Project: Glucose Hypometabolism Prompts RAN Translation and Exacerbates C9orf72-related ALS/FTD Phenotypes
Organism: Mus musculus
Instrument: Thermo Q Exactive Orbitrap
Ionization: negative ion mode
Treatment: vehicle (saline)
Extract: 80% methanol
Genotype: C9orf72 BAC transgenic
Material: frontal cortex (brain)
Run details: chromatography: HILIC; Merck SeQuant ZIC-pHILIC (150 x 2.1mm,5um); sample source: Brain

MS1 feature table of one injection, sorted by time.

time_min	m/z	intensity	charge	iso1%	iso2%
15.29	284.267	2.9e4	-	-	-
15.29	528.925	2.8e4	-	-	-
15.29	191.384	2.2e4	-	-	-
15.29	125.047	2.0e4	-	-	-
15.29	188.056	1.6e4	-	-	-
15.31	158.910	2.4e4	-	-	-
15.31	298.931	1.8e4	-	-	-
15.31	173.118	1.5e4	-	-	-
15.33	190.951	1.2e5	-	-	-
15.33	154.087	4.6e4	-	-	-
15.33	157.014	3.6e4	-	-	-
15.33	444.069	3.3e4	-	-	-
15.33	149.024	3.3e4	-	-	-
15.33	87.045	2.7e4	-	-	-
15.33	141.022	1.5e4	-	-	-
15.35	296.990	2.8e4	-	-	-
15.35	374.976	2.3e4	-	-	-
15.35	128.072	1.8e4	-	-	-
15.35	124.051	1.6e4	-	-	-
15.35	190.997	1.6e4	-	-	-
15.38	129.039	1.7e5	-	-	-
15.38	135.031	3.6e4	-	-	-
15.38	133.041	2.3e4	-	-	-
15.38	135.020	1.6e4	-	-	-
15.40	191.012	1.7e5	-	-	-
15.40	223.025	4.0e4	-	-	-
15.40	168.030	3.2e4	-	-	-
15.40	191.044	2.4e4	-	-	-
15.40	190.659	2.3e4	-	-	-
15.42	209.009	5.0e4	-	-	-
15.42	169.098	4.6e4	-	-	-
15.42	119.030	2.8e4	-	-	-
15.42	138.030	2.4e4	-	-	-
15.42	376.099	2.2e4	-	-	-
15.42	121.004	1.5e4	-	-	-
15.44	484.048	8.2e4	-	-	-
15.44	636.178	1.8e4	-	-	-
15.44	189.030	1.5e4	-	-	-
15.46	127.004	6.4e4	-	-	-
15.46	337.110	2.9e4	-	-	-
